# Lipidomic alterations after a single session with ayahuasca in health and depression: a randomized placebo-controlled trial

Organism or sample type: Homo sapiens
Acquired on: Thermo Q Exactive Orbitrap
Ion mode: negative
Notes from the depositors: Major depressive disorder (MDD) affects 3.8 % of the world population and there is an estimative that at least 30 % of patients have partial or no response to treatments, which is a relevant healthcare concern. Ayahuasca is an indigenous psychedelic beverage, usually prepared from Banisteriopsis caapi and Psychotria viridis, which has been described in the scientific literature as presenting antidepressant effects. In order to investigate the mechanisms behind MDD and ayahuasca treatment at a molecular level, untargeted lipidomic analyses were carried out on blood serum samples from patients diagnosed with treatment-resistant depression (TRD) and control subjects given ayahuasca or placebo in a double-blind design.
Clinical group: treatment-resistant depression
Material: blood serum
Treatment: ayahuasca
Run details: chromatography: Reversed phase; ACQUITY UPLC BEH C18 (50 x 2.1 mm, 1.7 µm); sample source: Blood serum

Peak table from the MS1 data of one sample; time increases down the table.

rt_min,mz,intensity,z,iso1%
8.27,414.8867,2.6e5,-,-
8.27,592.3211,2.2e5,-,-
8.27,331.1397,1.5e5,-,-
8.27,300.0812,1.4e5,-,-
8.27,327.2539,1.2e5,-,-
8.28,833.5177,2.7e5,-,-
8.28,671.2951,1.8e5,-,-
8.28,448.2922,1.5e5,-,-
8.28,535.4713,1.5e5,-,-
8.29,253.2173,3.4e5,-,-
8.29,239.1287,1.7e5,-,-
8.29,229.1080,1.2e5,-,-
8.29,283.1552,1.0e5,-,-
8.30,379.2520,3.0e5,-,-
8.30,731.4774,2.7e5,-,-
8.30,209.0042,1.8e5,-,-
8.30,140.9721,1.8e5,-,-
8.30,745.4940,1.7e5,-,-
8.30,285.0263,1.4e5,-,-
8.30,440.2503,1.2e5,-,-
8.30,227.1289,1.2e5,-,-
8.30,113.0608,1.2e5,-,-
8.30,163.0762,9.7e4,-,-
8.31,465.0396,4.6e5,-,-
8.31,509.3585,2.8e5,-,-
8.31,217.0138,2.6e5,-,-
8.31,478.3262,2.5e5,-,-
8.31,621.2607,2.1e5,-,-
8.31,243.1602,1.9e5,-,-
8.31,211.1340,1.9e5,-,-
8.31,127.0401,1.5e5,-,-
8.31,217.1080,1.4e5,-,-
8.33,522.2383,2.9e5,-,-
8.33,339.2902,2.8e5,-,-
8.33,411.3483,2.2e5,-,-
8.33,747.5665,1.3e5,-,-
8.33,333.1553,1.2e5,-,-
8.33,435.8598,9.9e4,-,-
8.34,597.2181,3.1e5,-,-
8.34,299.1497,2.5e5,-,-
8.34,525.3295,2.2e5,-,-
8.34,357.1916,1.9e5,-,-
8.34,234.1579,1.8e5,-,-
8.34,449.0988,1.7e5,-,-
8.34,280.2363,1.6e5,-,-
8.34,648.5139,1.5e5,-,-
8.34,319.0337,1.5e5,-,-
8.34,302.9989,1.2e5,-,-
8.35,789.6124,2.3e5,-,-
8.35,224.9929,1.3e5,-,-
8.35,375.1668,1.3e5,-,-
8.36,141.0224,3.5e5,-,-
8.36,259.1553,1.5e5,-,-
8.36,285.2072,1.5e5,-,-
8.36,241.1809,1.4e5,-,-
8.36,341.1963,1.4e5,-,-
8.37,202.0295,3.0e5,-,-
8.37,217.0140,2.8e5,-,-
8.37,238.9895,2.5e5,-,-
8.37,141.0614,1.9e5,-,-
8.37,287.0447,1.8e5,-,-
8.37,499.2697,1.7e5,-,-
8.37,345.1554,1.6e5,-,-
8.37,431.2279,1.5e5,-,-
8.37,543.3203,1.5e5,-,-
8.37,156.9809,9.3e4,-,-
8.39,492.2465,3.2e5,-,-
8.39,621.2986,2.7e5,-,-
8.39,563.2761,2.4e5,-,-
8.39,588.3078,2.4e5,-,-
8.39,125.0971,2.1e5,-,-
8.39,289.1292,1.4e5,-,-
8.39,276.9431,1.3e5,-,-
8.39,268.9013,1.1e5,-,-
8.40,407.2648,4.1e5,-,-
8.40,336.9097,2.5e5,-,-
8.40,846.6164,2.4e5,-,-
8.40,156.0050,1.8e5,-,-
8.40,271.2282,1.5e5,-,-
8.40,213.0154,1.4e5,-,-
8.40,157.0505,1.3e5,-,-
8.41,267.2330,2.6e5,-,-
8.41,216.0044,1.9e5,-,-
8.41,473.2821,1.6e5,-,-
8.41,475.2533,1.3e5,-,-
8.41,315.1809,1.2e5,-,-
8.42,408.2860,2.2e5,-,-
8.42,817.5782,2.0e5,-,-
8.42,535.4715,1.6e5,-,-
8.42,125.0431,1.6e5,-,-
8.42,269.0133,1.6e5,-,-
8.42,407.1865,1.5e5,-,-
8.42,275.0262,1.3e5,-,-
8.42,311.2227,1.0e5,-,-
8.43,687.5721,3.3e5,-,-
8.43,243.1237,2.3e5,-,-
8.43,282.2520,2.0e5,-,-
8.43,257.1031,1.6e5,-,-
8.45,504.2165,3.8e5,-,-
8.45,517.3018,1.9e5,-,-
